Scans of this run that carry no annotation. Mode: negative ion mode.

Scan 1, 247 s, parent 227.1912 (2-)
183.1389: 100.0; 209.1184: 12.7; 98.0000: 11.0

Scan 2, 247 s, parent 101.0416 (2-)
101.0599: 100.0

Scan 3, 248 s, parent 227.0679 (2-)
183.1388: 100.0; 209.1182: 13.1; 98.0000: 11.8

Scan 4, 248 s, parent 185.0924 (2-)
185.0930: 100.0; 141.1027: 72.9; 139.0870: 12.0; 125.0714: 9.4; 96.0321: 6.1;
142.0868: 5.1; 58.0287: 4.2; 167.0827: 3.2

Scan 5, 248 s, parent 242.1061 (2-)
242.1081: 100.0; 96.9591: 23.9; 224.1120: 3.5; 79.9565: 3.2

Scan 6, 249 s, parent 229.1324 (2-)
229.1347: 100.0; 185.1448: 28.9; 183.1388: 11.7; 211.1243: 4.7; 96.9591: 4.0;
184.1424: 3.9; 100.0044: 2.1; 98.0003: 1.6; 99.0030: 1.2

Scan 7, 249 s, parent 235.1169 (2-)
235.1178: 100.0; 96.9592: 17.4; 220.1468: 1.8; 329.1440: 1.6; 79.9564: 1.4;
373.2764: 1.3; 300.3768: 0.7

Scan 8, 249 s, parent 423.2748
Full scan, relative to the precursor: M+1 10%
423.2766: 100.0; 69.0335: 0.9; 156.0057: 0.6; 59.0128: 0.6

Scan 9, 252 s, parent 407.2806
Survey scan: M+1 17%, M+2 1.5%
407.2814: 100.0; 69.0336: 0.9

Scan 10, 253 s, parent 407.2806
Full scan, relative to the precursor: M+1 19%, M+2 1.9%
407.2814: 100.0; 69.0335: 0.9

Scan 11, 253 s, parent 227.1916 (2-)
183.1388: 100.0; 98.0000: 11.5; 209.1184: 11.4

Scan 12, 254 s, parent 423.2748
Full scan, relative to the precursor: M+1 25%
423.2765: 100.0; 69.0333: 1.0

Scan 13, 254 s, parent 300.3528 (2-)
130.0866: 100.0; 76.3350: 20.8; 83.3967: 20.0; 210.2032: 20.0; 83.4332: 17.1;
87.4129: 16.9; 86.3632: 16.1; 83.4467: 16.0; 87.3180: 15.4; 76.3124: 15.3;
77.9451: 15.2; 256.2030: 15.0; 79.8578: 14.9; 76.4053: 14.7; 76.3033: 14.4;
83.3916: 14.1; 83.4019: 13.5; 79.7754: 13.0; 54.1279: 13.0; 87.3566: 12.7;
250.7443: 12.6; 79.7635: 12.4; 73.1335: 12.3; 83.4571: 12.3; 81.3348: 12.2;
58.9358: 12.2; 251.0543: 12.1; 83.4402: 12.1

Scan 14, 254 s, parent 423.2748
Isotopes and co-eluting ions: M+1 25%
423.2765: 100.0; 300.3255: 1.3; 69.0332: 0.9

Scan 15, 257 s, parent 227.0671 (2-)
183.1388: 100.0; 209.1183: 13.0; 98.0000: 12.3

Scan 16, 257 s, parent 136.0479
92.0575: 100.0; 107.8830: 99.3; 96.0638: 90.1; 134.0685: 88.8; 106.1318: 87.7;
77.9466: 85.2; 52.9413: 63.6

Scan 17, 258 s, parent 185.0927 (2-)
185.0929: 100.0; 141.1026: 77.9; 139.0869: 12.8; 125.0710: 9.3; 96.0320: 7.2;
142.0865: 6.5

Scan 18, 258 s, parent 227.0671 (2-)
183.1388: 100.0; 209.1183: 11.7; 97.9999: 11.5

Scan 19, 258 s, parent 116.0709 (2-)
114.0553: 100.0; 116.0708: 84.9; 72.0444: 64.3; 100.0390: 46.5; 98.0598: 37.9;
133.7390: 13.1; 76.8773: 12.8; 77.9460: 12.4; 76.8252: 11.1; 58.0286: 10.9;
107.8818: 10.4; 77.0317: 9.1; 64.4217: 9.0; 70.6057: 8.8; 84.0862: 8.2;
84.0286: 8.1; 62.9991: 7.8; 96.2308: 7.6; 66.0794: 7.1; 83.9935: 6.9;
70.6101: 6.8; 64.4869: 6.7; 54.0265: 6.6; 64.4176: 6.4

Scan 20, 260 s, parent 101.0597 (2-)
101.0599: 100.0; 58.9393: 0.5

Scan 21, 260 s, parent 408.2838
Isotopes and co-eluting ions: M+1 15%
408.2847: 100.0; 69.0336: 0.9

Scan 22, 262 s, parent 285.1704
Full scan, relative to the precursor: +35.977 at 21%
285.1714: 100.0; 57.0335: 0.6; 87.0075: 0.6; 156.1025: 0.5; 113.0961: 0.5

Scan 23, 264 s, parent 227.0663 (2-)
183.1388: 100.0; 98.0000: 10.4; 209.1183: 10.3

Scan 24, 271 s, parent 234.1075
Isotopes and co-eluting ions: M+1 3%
234.1069: 100.0; 154.0700: 23.7; 153.0665: 15.3; 67.0291: 7.7; 125.0348: 7.3;
200.0927: 7.2; 126.0387: 5.9; 191.1019: 5.0; 166.0700: 4.9; 68.0325: 2.5;
97.0400: 2.3; 165.0665: 2.1; 146.0812: 2.0; 84.0076: 1.9; 81.0444: 1.7;
152.0538: 1.7; 168.0489: 1.6; 173.0905: 1.3; 96.9589: 1.3; 151.0504: 1.3;
98.0427: 1.1; 167.0448: 0.7

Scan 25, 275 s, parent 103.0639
103.0642: 100.0; 77.0604: 3.7; 77.9530: 2.2; 73.8829: 1.9

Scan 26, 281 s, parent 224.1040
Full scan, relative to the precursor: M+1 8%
224.1043: 100.0; 165.0664: 69.9; 153.0664: 64.9; 125.0349: 15.2; 58.0288: 7.4;
181.0984: 4.7; 97.0399: 3.9; 113.0712: 3.1; 124.0394: 2.6; 84.0077: 2.4

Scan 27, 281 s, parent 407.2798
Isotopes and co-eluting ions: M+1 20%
407.2813: 100.0; 69.0335: 1.1

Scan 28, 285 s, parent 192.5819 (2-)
192.5824: 100.0; 130.0867: 94.3; 170.5872: 44.4; 211.0874: 37.1; 183.0919: 34.2;
326.1505: 32.1; 72.0081: 31.5; 156.0811: 22.9; 156.0658: 19.8; 240.1137: 16.3;
254.1304: 15.6; 167.0608: 14.7; 297.1856: 12.9; 298.1199: 8.2; 116.0495: 6.4;
300.3700: 6.2; 184.0771: 6.0; 171.0879: 5.7; 134.0864: 4.9; 185.1081: 4.7;
184.7838: 4.7; 142.0652: 4.4; 77.9477: 4.3; 171.0692: 4.0; 160.4354: 4.0;
164.3718: 3.9; 100.9235: 3.8; 142.0865: 3.8

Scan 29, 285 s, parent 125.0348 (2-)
125.0348: 100.0; 121.7955: 6.9; 133.9653: 6.8; 77.9491: 6.7; 83.0391: 6.1;
79.5131: 5.7; 83.1719: 5.7; 58.9416: 5.6; 107.8853: 5.6; 79.3644: 5.3;
83.1488: 5.3; 79.4361: 5.2; 83.0448: 5.2; 87.0885: 5.2; 76.0236: 4.9;
91.2564: 4.9; 76.0952: 4.7; 79.3355: 4.6; 83.0891: 4.5; 117.4110: 4.4;
72.7624: 4.2; 83.0519: 4.1; 72.9876: 3.7

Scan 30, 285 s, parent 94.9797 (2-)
76.9690: 100.0; 94.9796: 40.8

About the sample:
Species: Homo sapiens
Acquired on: Thermo Q Exactive HF hybrid Orbitrap
Study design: Global polar stool metabolomics in children at high risk of peanut allergy, comparing those who developed peanut allergy with those who stayed tolerant. Stool was sampled in infancy and again in mid-childhood from the same children.
Sample: time: infancy; clinical group: not peanut allergic (tolerant); material: feces; chromatography: HILIC; SeQuant ZIC-pHILIC (150 x 2.1 mm,5um); allergic infant: Tolerant infant
Project: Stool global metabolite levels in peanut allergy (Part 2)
